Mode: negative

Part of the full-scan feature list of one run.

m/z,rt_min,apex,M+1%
851.027,2.58,9.5e1,-
382.098,2.65,2.0e2,-
414.990,2.65,1.3e2,25
315.056,2.66,1.8e3,-
316.074,2.66,4.4e2,25
684.057,2.66,2.3e2,-
413.985,2.66,1.2e2,-
588.045,2.66,1.0e2,-
711.093,2.68,1.8e2,27
322.091,2.68,1.4e2,-
138.055,2.76,1.1e2,10
404.002,2.82,1.0e2,-
434.024,2.82,1.0e2,-
436.041,2.84,1.3e2,-
478.070,2.85,3.4e3,-
479.084,2.85,8.0e2,-
480.082,2.85,7.8e2,21
414.090,2.85,1.0e2,-
353.098,2.88,1.3e2,-
385.112,2.91,1.0e2,-
432.097,2.92,1.9e2,-
727.191,2.96,5.2e2,36
419.990,3.06,5.5e3,-
1317.067,3.06,8.0e2,91
290.982,3.07,1.8e2,13
925.041,3.07,1.3e2,-
195.032,3.07,1.2e2,-
974.970,3.07,9.5e1,-
499.995,3.08,6.6e3,13
421.040,3.08,4.6e3,-
422.029,3.08,4.5e3,-
420.675,3.08,3.5e3,-
420.518,3.08,3.0e3,25
842.097,3.08,2.1e3,-
843.093,3.08,2.0e3,30
921.050,3.08,1.7e3,34
420.343,3.08,1.6e3,-
761.139,3.08,9.7e2,32
421.934,3.08,9.3e2,6
421.342,3.08,7.8e2,-
420.946,3.08,7.4e2,-
178.034,3.08,6.1e2,10
423.048,3.08,4.8e2,-
422.349,3.08,4.4e2,8
579.957,3.08,4.3e2,20
259.010,3.08,4.2e2,-
422.648,3.08,2.4e2,-
1001.008,3.08,2.2e2,40
1342.111,3.08,2.2e2,46
274.991,3.08,2.1e2,-
241.001,3.08,2.1e2,-
421.653,3.08,2.0e2,-
320.957,3.08,1.6e2,12
662.053,3.08,1.4e2,-
422.765,3.08,1.1e2,-
388.037,3.08,1.1e2,-
1262.157,3.09,4.6e2,52
452.020,3.09,2.0e2,18
257.991,3.09,1.3e2,-
1328.064,3.09,1.1e2,50
503.999,3.09,1.1e2,-
1736.125,3.09,1.0e2,111
518.013,3.09,9.8e1,-
424.032,3.10,2.3e2,-
1315.064,3.10,8.7e2,130
1286.105,3.10,1.5e2,-
1326.069,3.10,1.5e2,-
1288.112,3.10,9.5e1,-
1320.071,3.11,3.1e2,50
879.052,3.11,2.5e2,33
1324.071,3.11,1.5e2,-
894.006,3.12,9.1e2,33
1232.237,3.12,3.3e2,47
865.064,3.12,3.0e2,30
863.079,3.12,3.0e2,35
814.051,3.13,1.4e2,29
518.961,3.15,2.2e2,-
323.132,3.16,4.5e2,17
436.039,3.17,5.5e2,18
285.059,3.20,1.8e2,-
161.079,3.21,2.5e2,-
203.082,3.23,1.2e2,-
551.173,3.30,4.0e2,29
343.065,3.30,1.3e2,-
591.019,3.36,1.2e2,-
492.060,3.37,5.7e3,-
447.002,3.38,5.4e3,-
448.037,3.38,3.7e3,-
493.087,3.38,3.3e3,-
494.095,3.38,3.1e3,11
940.160,3.38,1.4e3,38
428.103,3.38,6.0e2,18
572.059,3.38,5.2e2,21
527.010,3.38,5.0e2,19
860.205,3.38,3.2e2,38
993.077,3.38,3.0e2,48
1442.144,3.38,2.6e2,73
1441.152,3.38,1.7e2,-
927.106,3.38,1.4e2,49
1388.215,3.38,9.9e1,-
